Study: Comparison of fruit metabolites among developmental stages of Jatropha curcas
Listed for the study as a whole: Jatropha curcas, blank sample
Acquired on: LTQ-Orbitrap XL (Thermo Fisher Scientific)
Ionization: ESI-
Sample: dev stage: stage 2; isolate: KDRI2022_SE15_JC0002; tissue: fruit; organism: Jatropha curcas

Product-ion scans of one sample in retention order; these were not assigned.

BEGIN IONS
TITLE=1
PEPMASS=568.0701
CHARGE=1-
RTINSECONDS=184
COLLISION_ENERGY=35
207.047 45
304.180 24
347.877 100
END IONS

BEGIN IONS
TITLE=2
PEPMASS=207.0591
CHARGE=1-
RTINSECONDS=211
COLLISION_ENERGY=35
73.992 50
161.066 74
163.024 22
173.080 100
189.075 10
END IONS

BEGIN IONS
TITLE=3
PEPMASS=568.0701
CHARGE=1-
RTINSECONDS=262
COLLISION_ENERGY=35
207.069 43
304.120 32
347.886 100
END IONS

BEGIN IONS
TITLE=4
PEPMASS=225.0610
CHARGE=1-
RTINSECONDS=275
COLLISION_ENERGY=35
179.038 100
END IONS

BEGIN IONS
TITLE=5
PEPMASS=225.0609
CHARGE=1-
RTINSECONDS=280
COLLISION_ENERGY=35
179.066 100
END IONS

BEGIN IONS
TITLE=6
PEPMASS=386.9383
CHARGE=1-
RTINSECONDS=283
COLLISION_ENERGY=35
272.923 100
END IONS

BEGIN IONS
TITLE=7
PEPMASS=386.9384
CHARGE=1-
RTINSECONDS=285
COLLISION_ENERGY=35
272.940 100
END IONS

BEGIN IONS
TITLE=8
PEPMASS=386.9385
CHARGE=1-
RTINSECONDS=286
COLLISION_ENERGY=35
272.930 100
END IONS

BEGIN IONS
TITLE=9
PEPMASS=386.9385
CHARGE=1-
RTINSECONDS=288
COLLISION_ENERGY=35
272.939 100
END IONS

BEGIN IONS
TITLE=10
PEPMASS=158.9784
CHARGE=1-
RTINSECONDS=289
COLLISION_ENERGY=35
114.988 100
130.927 7
END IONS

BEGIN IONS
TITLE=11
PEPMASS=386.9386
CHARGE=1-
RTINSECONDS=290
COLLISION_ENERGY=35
272.948 100
END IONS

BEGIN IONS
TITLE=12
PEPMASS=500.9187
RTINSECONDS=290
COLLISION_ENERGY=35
272.952 44
386.800 100
END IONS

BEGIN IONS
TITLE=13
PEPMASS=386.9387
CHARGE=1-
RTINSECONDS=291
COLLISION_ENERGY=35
272.942 100
END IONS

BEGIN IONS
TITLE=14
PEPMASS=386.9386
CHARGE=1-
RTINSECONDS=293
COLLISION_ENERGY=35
273.007 100
END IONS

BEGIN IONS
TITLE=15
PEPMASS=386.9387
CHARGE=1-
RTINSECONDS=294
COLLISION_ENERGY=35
272.945 100
END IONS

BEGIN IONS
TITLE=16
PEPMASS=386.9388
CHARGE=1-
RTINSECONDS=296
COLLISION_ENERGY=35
272.942 100
END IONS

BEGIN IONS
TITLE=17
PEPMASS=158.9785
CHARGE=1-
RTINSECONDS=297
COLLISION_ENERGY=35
115.054 100
131.010 7
END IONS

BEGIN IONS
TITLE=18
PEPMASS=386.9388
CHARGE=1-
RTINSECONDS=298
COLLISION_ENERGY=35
272.957 100
END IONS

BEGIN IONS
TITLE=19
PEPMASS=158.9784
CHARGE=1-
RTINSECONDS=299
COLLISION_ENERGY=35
114.969 100
130.957 6
END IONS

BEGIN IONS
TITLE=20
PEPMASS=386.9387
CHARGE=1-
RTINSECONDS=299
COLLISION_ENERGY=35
272.909 100
END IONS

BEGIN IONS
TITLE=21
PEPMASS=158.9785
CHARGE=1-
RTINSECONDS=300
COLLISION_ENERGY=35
114.926 100
130.978 7
END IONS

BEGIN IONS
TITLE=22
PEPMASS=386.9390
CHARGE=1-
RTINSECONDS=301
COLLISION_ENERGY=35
272.923 100
END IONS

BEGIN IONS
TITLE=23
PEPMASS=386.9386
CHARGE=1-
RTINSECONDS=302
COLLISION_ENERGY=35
272.907 100
END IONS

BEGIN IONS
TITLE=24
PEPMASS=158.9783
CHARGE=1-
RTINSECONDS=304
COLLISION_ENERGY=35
114.933 100
131.053 7
END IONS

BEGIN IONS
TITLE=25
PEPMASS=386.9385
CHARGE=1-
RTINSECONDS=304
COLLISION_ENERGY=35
272.916 100
END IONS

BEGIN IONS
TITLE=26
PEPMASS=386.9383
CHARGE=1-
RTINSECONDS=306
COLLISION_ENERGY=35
272.924 100
END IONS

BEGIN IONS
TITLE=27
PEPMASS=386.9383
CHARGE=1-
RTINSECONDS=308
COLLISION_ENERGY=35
272.894 100
END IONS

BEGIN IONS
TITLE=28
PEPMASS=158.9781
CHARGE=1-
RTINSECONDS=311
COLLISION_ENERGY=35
115.045 100
130.996 7
END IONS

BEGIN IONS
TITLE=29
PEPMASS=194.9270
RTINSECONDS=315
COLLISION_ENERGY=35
96.926 100
END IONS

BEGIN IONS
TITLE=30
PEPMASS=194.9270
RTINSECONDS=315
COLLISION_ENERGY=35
96.960 100
END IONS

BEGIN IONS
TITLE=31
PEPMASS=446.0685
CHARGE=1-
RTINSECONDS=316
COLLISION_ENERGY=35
222.153 41
223.126 100
347.878 27
355.778 30
399.718 18
403.180 30
END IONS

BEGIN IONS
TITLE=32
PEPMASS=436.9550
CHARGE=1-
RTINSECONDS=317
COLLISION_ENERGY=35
338.949 100
END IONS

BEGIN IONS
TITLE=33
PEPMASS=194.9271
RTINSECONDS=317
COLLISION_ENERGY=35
96.928 100
END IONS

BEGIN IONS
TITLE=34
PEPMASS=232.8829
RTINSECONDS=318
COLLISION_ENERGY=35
96.925 100
END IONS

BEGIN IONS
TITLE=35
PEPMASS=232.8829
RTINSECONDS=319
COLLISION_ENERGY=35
96.954 100
END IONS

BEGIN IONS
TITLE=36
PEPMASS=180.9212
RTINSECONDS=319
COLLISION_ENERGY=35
96.939 100
END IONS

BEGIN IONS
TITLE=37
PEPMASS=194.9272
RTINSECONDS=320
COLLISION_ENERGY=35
96.916 100
END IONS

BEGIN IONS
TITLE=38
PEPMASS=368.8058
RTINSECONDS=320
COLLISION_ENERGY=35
232.879 100
END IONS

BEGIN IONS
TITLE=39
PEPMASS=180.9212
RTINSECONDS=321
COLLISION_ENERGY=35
96.919 100
END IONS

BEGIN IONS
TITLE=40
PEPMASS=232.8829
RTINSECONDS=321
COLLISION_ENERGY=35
96.926 100
END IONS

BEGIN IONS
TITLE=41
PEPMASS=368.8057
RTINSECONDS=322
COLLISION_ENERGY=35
232.848 100
END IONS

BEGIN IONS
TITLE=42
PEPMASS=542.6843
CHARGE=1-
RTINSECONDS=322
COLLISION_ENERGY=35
232.913 15
406.733 100
END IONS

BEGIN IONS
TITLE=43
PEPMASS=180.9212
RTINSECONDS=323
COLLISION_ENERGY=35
96.946 100
END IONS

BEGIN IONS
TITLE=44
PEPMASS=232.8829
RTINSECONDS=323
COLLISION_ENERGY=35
96.924 100
END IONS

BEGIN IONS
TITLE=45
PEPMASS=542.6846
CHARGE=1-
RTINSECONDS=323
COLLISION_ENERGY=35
232.863 14
406.727 100
END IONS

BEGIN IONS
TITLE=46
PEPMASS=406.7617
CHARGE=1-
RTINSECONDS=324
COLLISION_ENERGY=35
232.923 100
270.928 19
END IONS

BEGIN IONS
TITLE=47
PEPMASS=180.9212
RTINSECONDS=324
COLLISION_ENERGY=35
96.954 100
END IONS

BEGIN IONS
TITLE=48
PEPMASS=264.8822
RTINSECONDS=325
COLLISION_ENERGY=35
180.852 100
218.856 47
END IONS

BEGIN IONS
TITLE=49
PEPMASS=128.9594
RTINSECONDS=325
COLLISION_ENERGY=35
57.232 54
85.078 100
101.156 75
112.250 71
END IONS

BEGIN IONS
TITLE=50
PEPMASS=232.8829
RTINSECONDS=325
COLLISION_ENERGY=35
96.941 100
END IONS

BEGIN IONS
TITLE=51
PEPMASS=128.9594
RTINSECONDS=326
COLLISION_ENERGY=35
101.064 64
110.905 100
END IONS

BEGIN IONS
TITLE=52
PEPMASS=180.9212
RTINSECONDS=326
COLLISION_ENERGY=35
96.943 100
END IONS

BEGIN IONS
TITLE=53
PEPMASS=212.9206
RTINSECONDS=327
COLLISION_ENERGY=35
128.912 100
END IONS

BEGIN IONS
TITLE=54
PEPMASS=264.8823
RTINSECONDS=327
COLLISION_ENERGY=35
180.934 100
218.907 43
END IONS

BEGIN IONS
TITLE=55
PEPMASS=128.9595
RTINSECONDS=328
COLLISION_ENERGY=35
85.018 100
101.004 30
END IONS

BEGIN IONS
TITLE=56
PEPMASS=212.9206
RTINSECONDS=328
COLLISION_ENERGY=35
128.927 100
END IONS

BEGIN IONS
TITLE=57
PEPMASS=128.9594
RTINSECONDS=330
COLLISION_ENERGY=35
57.137 38
84.999 100
101.012 31
END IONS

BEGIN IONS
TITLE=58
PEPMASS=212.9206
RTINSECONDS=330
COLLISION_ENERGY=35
128.946 100
END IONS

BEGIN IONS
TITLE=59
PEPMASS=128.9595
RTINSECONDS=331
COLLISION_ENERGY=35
100.836 100
END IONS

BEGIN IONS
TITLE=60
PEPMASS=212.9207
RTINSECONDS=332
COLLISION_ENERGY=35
128.918 100
END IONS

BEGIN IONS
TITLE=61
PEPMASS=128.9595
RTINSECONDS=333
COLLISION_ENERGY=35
57.053 62
84.920 100
110.949 62
END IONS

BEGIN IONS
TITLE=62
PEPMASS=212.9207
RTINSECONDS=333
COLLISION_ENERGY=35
128.936 100
END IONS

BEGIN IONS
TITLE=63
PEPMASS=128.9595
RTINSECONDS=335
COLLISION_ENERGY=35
55.214 100
END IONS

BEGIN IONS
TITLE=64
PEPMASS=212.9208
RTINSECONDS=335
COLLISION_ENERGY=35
128.923 100
END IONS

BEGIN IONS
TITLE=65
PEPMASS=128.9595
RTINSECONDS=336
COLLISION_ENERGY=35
57.110 100
101.111 39
END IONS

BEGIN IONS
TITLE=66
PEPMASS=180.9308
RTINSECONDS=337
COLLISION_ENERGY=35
96.962 100
END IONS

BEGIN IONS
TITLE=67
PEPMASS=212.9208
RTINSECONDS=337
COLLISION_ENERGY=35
129.002 100
END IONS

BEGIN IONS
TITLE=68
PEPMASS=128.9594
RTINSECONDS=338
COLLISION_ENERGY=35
57.202 66
83.255 31
85.101 100
100.968 75
END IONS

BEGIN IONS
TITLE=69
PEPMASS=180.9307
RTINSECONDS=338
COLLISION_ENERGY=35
96.959 100
END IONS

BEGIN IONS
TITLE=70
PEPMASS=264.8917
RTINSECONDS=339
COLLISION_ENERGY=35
128.953 4
180.904 100
END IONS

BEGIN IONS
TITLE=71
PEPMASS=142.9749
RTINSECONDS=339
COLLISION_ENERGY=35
96.933 100
END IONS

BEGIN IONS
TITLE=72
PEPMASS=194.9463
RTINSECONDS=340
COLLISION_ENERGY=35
97.017 8
176.912 100
END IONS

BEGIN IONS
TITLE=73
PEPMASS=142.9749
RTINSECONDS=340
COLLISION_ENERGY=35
96.959 100
END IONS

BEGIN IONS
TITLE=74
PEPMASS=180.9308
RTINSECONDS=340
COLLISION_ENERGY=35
96.959 100
END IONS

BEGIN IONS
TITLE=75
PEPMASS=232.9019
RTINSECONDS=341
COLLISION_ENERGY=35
96.970 15
214.874 100
END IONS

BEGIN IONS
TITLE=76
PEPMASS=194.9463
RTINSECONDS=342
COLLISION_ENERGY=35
97.099 9
176.960 100
END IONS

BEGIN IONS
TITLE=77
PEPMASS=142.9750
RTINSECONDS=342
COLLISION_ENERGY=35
96.939 100
END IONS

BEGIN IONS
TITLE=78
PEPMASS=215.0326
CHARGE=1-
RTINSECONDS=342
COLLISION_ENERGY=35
78.979 100
END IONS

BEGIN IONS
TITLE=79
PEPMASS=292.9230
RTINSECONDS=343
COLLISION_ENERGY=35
195.010 100
END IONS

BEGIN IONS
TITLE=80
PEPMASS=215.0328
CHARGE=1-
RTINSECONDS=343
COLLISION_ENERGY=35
78.984 100
141.100 9
179.015 7
197.035 4
END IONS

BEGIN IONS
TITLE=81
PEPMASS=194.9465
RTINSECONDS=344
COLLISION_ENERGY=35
97.038 9
176.891 100
END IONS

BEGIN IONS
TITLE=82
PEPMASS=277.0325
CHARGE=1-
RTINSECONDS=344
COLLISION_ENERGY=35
96.984 100
END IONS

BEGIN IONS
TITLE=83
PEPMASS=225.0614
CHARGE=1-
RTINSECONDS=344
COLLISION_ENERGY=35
179.059 100
END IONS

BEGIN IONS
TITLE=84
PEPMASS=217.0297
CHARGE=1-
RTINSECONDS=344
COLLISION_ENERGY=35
78.993 57
127.138 4
145.143 8
199.016 100
END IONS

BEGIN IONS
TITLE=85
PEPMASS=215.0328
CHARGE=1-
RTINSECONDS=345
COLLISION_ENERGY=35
79.046 100
153.919 6
161.015 7
177.027 8
179.153 7
187.077 5
END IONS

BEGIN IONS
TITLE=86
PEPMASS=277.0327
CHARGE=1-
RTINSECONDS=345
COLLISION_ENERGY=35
96.925 100
END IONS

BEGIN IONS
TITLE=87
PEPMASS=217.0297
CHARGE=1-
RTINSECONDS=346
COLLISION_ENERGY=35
79.063 33
97.000 15
126.955 11
161.104 11
170.923 9
198.904 100
END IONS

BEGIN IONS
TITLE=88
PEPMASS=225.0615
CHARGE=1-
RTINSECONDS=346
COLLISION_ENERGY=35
179.071 100
END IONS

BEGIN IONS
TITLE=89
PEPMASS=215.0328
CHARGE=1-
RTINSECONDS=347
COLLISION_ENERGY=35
79.086 100
94.582 8
153.116 31
178.888 28
END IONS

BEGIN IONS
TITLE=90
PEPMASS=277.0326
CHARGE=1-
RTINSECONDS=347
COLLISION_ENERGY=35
96.942 100
END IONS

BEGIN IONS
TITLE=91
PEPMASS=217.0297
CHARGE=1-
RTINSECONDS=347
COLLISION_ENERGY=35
79.117 85
97.220 22
126.810 14
179.023 11
189.016 20
199.010 100
END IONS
